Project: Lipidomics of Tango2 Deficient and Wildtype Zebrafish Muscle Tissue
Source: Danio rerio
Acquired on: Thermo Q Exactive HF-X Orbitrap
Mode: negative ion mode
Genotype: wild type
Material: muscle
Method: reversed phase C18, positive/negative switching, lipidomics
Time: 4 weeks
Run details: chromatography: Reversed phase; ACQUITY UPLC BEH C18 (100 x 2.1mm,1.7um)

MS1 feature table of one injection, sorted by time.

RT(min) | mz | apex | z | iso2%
4.34 | 492.3111 | 4.1e5 | - | -
4.34 | 455.1047 | 4.0e5 | - | -
4.34 | 508.1329 | 3.5e5 | - | -
4.34 | 472.1053 | 3.2e5 | - | -
4.34 | 283.0006 | 1.9e5 | - | -
4.36 | 619.2976 | 2.6e6 | 1 | -
4.36 | 863.5406 | 9.8e5 | 1 | -
4.36 | 481.2031 | 4.1e5 | - | -
4.36 | 540.0376 | 2.3e5 | - | -
4.36 | 813.0736 | 2.2e5 | - | -
4.36 | 881.1523 | 1.9e5 | - | -
4.38 | 862.5938 | 1.0e6 | - | -
4.41 | 481.0098 | 3.2e5 | - | -
4.41 | 1765.9569 | 3.1e5 | - | -
4.41 | 390.0410 | 2.7e5 | - | -
4.41 | 245.0797 | 2.3e5 | - | -
4.43 | 863.6251 | 3.2e5 | - | -
4.43 | 861.0567 | 3.1e5 | - | -
4.43 | 455.3753 | 2.7e5 | - | -
4.46 | 882.1432 | 4.3e5 | - | -
4.46 | 880.1468 | 4.0e5 | - | -
4.46 | 261.8926 | 3.2e5 | - | -
4.46 | 861.6037 | 2.6e5 | - | -
4.46 | 542.1807 | 2.4e5 | - | -
4.46 | 420.9912 | 2.2e5 | - | -
4.48 | 381.3385 | 2.1e6 | 1 | -
4.51 | 418.0535 | 3.8e5 | - | -
4.51 | 341.0034 | 3.2e5 | - | -
4.51 | 424.0890 | 1.9e5 | - | -
4.53 | 474.1042 | 5.4e5 | - | -
4.53 | 431.0129 | 2.6e5 | - | -
4.53 | 415.0182 | 2.4e5 | - | -
4.55 | 417.0599 | 2.8e5 | - | -
4.55 | 1566.9736 | 2.3e5 | - | -
4.55 | 395.0116 | 2.2e5 | - | -
4.58 | 455.1388 | 1.2e6 | - | -
4.58 | 450.3000 | 7.9e5 | - | -
4.58 | 464.1641 | 5.3e5 | - | -
4.58 | 474.1930 | 3.6e5 | - | -
4.58 | 595.3834 | 2.5e5 | - | -
4.58 | 462.0797 | 2.3e5 | - | -
4.58 | 432.1240 | 1.8e5 | - | -
4.60 | 414.0601 | 1.3e6 | 1 | -
4.60 | 823.0761 | 4.0e5 | - | -
4.60 | 491.1157 | 3.3e5 | - | -
4.62 | 416.0570 | 1.6e6 | - | -
4.62 | 353.1430 | 5.2e5 | - | -
4.62 | 530.1674 | 4.0e5 | - | -
4.62 | 476.1012 | 3.6e5 | - | -
4.62 | 373.0099 | 3.2e5 | - | -
4.62 | 294.1830 | 2.8e5 | - | -
4.62 | 495.1091 | 2.2e5 | - | -
4.65 | 715.6144 | 2.7e5 | - | -
4.65 | 737.5844 | 2.6e5 | - | -
4.65 | 405.0163 | 2.4e5 | - | -
4.65 | 361.0094 | 2.2e5 | - | -
4.65 | 425.2585 | 2.0e5 | - | -
4.65 | 459.1353 | 2.0e5 | - | -
4.67 | 303.2337 | 3.0e6 | 1 | -
4.67 | 468.0691 | 1.1e6 | - | -
4.67 | 403.1589 | 3.4e5 | - | -
4.67 | 851.1070 | 3.2e5 | - | -
4.72 | 411.3490 | 1.2e6 | 1 | -
4.72 | 218.9102 | 1.2e6 | - | -
4.72 | 490.1126 | 1.2e6 | - | -
4.72 | 736.5881 | 4.2e5 | - | -
4.72 | 452.1400 | 3.1e5 | - | -
4.72 | 453.3958 | 2.7e5 | - | -
4.72 | 491.0949 | 2.7e5 | - | -
4.72 | 878.0806 | 2.6e5 | - | -
4.74 | 456.1325 | 2.9e6 | 1 | 17
4.74 | 492.1099 | 1.5e6 | 1 | 55
4.74 | 1314.8838 | 4.2e5 | 1 | -
4.74 | 411.0062 | 3.6e5 | - | -
4.74 | 560.0428 | 3.0e5 | - | -
4.74 | 469.3906 | 2.9e5 | - | -
4.74 | 1666.9696 | 2.7e5 | - | -
4.74 | 866.1187 | 1.9e5 | - | -
4.77 | 381.1067 | 1.4e6 | 1 | 67
4.77 | 490.1797 | 5.2e5 | - | -
4.77 | 859.5062 | 4.3e5 | - | -
4.77 | 849.4777 | 3.6e5 | - | -
4.77 | 496.1037 | 3.1e5 | - | -
4.77 | 264.9907 | 2.8e5 | - | -
4.77 | 481.0098 | 2.7e5 | - | -
4.77 | 1007.2624 | 1.9e5 | - | -
4.77 | 248.9959 | 1.7e5 | - | -
4.79 | 451.3803 | 8.6e5 | 1 | -
4.79 | 485.1489 | 2.6e5 | - | -
4.79 | 344.9966 | 2.5e5 | - | -
4.79 | 332.9976 | 2.2e5 | - | -
4.79 | 355.0193 | 1.8e5 | - | -
4.81 | 490.0915 | 9.3e5 | - | -
4.81 | 492.0885 | 8.5e5 | 1 | 41
4.81 | 594.3794 | 8.2e5 | - | -
4.81 | 863.5528 | 7.5e5 | - | -
4.81 | 534.3580 | 6.9e5 | - | -
4.81 | 450.1042 | 5.5e5 | - | -
4.81 | 509.4220 | 3.3e5 | - | -
4.81 | 284.2677 | 3.2e5 | - | -
